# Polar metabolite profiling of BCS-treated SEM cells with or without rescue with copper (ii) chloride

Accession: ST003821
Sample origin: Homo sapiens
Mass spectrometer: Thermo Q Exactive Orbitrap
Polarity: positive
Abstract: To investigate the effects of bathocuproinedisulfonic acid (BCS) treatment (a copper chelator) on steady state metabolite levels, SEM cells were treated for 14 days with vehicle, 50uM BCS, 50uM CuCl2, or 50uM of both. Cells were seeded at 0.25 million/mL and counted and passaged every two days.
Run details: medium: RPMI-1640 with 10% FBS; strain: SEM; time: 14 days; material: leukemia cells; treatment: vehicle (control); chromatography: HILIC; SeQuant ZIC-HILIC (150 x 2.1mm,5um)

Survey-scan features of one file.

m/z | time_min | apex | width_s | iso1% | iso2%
164.067 | 7.64 | 9.5e4 | 42 | - | -
192.138 | 7.64 | 8.6e4 | 56 | - | -
81.045 | 7.64 | 7.7e4 | 10 | - | -
445.176 | 7.64 | 6.9e4 | 21 | - | -
254.084 | 7.64 | 6.7e4 | 33 | - | -
786.158 | 7.66 | 3.2e5 | 10 | 37 | -
332.097 | 7.66 | 1.3e5 | 16 | - | -
271.095 | 7.66 | 6.3e4 | 22 | - | -
234.149 | 7.69 | 1.0e5 | 65 | - | -
359.012 | 7.71 | 1.9e5 | 30 | - | -
161.092 | 7.71 | 8.6e4 | 30 | - | -
139.018 | 7.71 | 7.5e4 | 22 | - | -
247.058 | 7.71 | 7.3e4 | 6 | - | -
440.942 | 7.74 | 1.9e5 | 46 | - | -
631.047 | 7.76 | 7.4e4 | 6 | - | -
119.086 | 7.76 | 6.7e4 | 12 | - | -
156.029 | 7.79 | 5.6e5 | 12 | - | -
261.108 | 7.79 | 4.5e5 | 18 | - | -
89.034 | 7.79 | 2.7e5 | 13 | - | -
222.133 | 7.79 | 1.4e5 | 10 | - | -
303.118 | 7.79 | 1.2e5 | 18 | - | -
251.988 | 7.79 | 1.1e5 | 30 | - | -
109.101 | 7.79 | 8.8e4 | 16 | - | -
282.115 | 7.79 | 7.1e4 | 10 | - | -
236.014 | 7.81 | 4.4e5 | 33 | - | -
130.159 | 7.81 | 2.5e5 | 107 | - | -
151.050 | 7.81 | 1.1e5 | 24 | - | -
221.085 | 7.81 | 9.3e4 | 19 | - | -
342.102 | 7.81 | 8.9e4 | 21 | - | -
200.165 | 7.81 | 8.5e4 | 58 | - | -
165.066 | 7.81 | 7.9e4 | 12 | - | -
294.081 | 7.81 | 7.1e4 | 15 | - | -
261.144 | 7.81 | 6.7e4 | 12 | - | -
201.087 | 7.84 | 7.8e5 | 12 | 8 | -
144.102 | 7.84 | 2.8e5 | 15 | - | -
230.113 | 7.84 | 2.1e5 | 15 | - | -
242.064 | 7.84 | 2.0e5 | 10 | - | -
338.044 | 7.84 | 1.4e5 | 9 | - | -
533.983 | 7.84 | 1.4e5 | 10 | - | -
205.028 | 7.84 | 1.0e5 | 19 | - | -
176.128 | 7.84 | 8.6e4 | 13 | - | -
312.126 | 7.84 | 8.0e4 | 21 | - | -
261.058 | 7.84 | 6.8e4 | 15 | - | -
231.061 | 7.84 | 6.5e4 | 24 | - | -
318.128 | 7.86 | 2.1e5 | 10 | - | -
362.107 | 7.86 | 6.3e4 | 7 | - | -
277.089 | 7.89 | 5.4e5 | 13 | - | -
130.123 | 7.89 | 1.6e5 | 65 | - | -
272.134 | 7.89 | 9.2e4 | 10 | - | -
173.092 | 7.91 | 7.1e5 | 13 | - | -
213.087 | 7.91 | 5.4e5 | 12 | - | -
202.082 | 7.91 | 9.4e4 | 9 | - | -
279.092 | 7.91 | 8.8e4 | 45 | - | -
209.003 | 7.94 | 2.0e5 | 15 | - | -
391.086 | 7.94 | 1.6e5 | 18 | - | -
168.066 | 7.94 | 1.5e5 | 19 | - | -
374.164 | 7.94 | 7.1e4 | 7 | - | -
252.144 | 7.94 | 6.1e4 | 7 | - | -
413.067 | 7.96 | 7.5e4 | 16 | - | -
257.066 | 7.99 | 3.6e5 | 10 | - | -
222.097 | 7.99 | 2.6e5 | 53 | - | -
297.057 | 7.99 | 2.0e5 | 15 | - | -
156.102 | 7.99 | 1.9e5 | 22 | - | -
631.983 | 7.99 | 1.0e5 | 7 | - | -
329.060 | 8.01 | 4.2e5 | 10 | - | -
351.042 | 8.01 | 3.1e5 | 9 | - | -
380.147 | 8.01 | 2.0e5 | 10 | - | -
394.133 | 8.01 | 1.4e5 | 10 | - | -
188.128 | 8.01 | 8.6e4 | 27 | - | -
313.175 | 8.01 | 7.4e4 | 30 | - | -
244.129 | 8.04 | 2.0e5 | 15 | - | -
422.031 | 8.04 | 1.8e5 | 10 | - | -
306.074 | 8.04 | 1.8e5 | 13 | - | -
112.076 | 8.04 | 1.3e5 | 22 | - | -
426.986 | 8.04 | 1.3e5 | 7 | - | -
249.185 | 8.04 | 1.2e5 | 89 | - | -
359.038 | 8.04 | 1.1e5 | 6 | - | -
250.988 | 8.04 | 9.3e4 | 39 | - | -
597.970 | 8.04 | 8.8e4 | 9 | - | -
205.082 | 8.06 | 2.5e5 | 27 | - | -
215.102 | 8.06 | 2.0e5 | 24 | - | -
345.080 | 8.06 | 1.4e5 | 38 | - | -
466.117 | 8.06 | 1.1e5 | 10 | - | -
289.103 | 8.06 | 1.0e5 | 19 | - | -
441.269 | 8.06 | 9.7e4 | 31 | - | -
273.108 | 8.06 | 8.9e4 | 15 | - | -
225.048 | 8.09 | 4.3e5 | 12 | - | -
361.054 | 8.09 | 2.5e5 | 6 | - | -
123.055 | 8.09 | 2.4e5 | 22 | - | -
211.019 | 8.09 | 2.4e5 | 10 | - | -
366.082 | 8.09 | 2.0e5 | 9 | - | -
123.100 | 8.09 | 1.9e5 | 220 | - | -
174.205 | 8.09 | 1.9e5 | 120 | - | -
362.073 | 8.09 | 1.7e5 | 6 | - | -
74.023 | 8.09 | 1.7e5 | 12 | - | -
530.115 | 8.09 | 1.3e5 | 6 | - | -
356.098 | 8.09 | 1.2e5 | 6 | - | -
159.040 | 8.09 | 1.1e5 | 12 | - | -
290.268 | 8.09 | 1.1e5 | 58 | - | -
363.069 | 8.11 | 5.7e5 | 9 | - | -
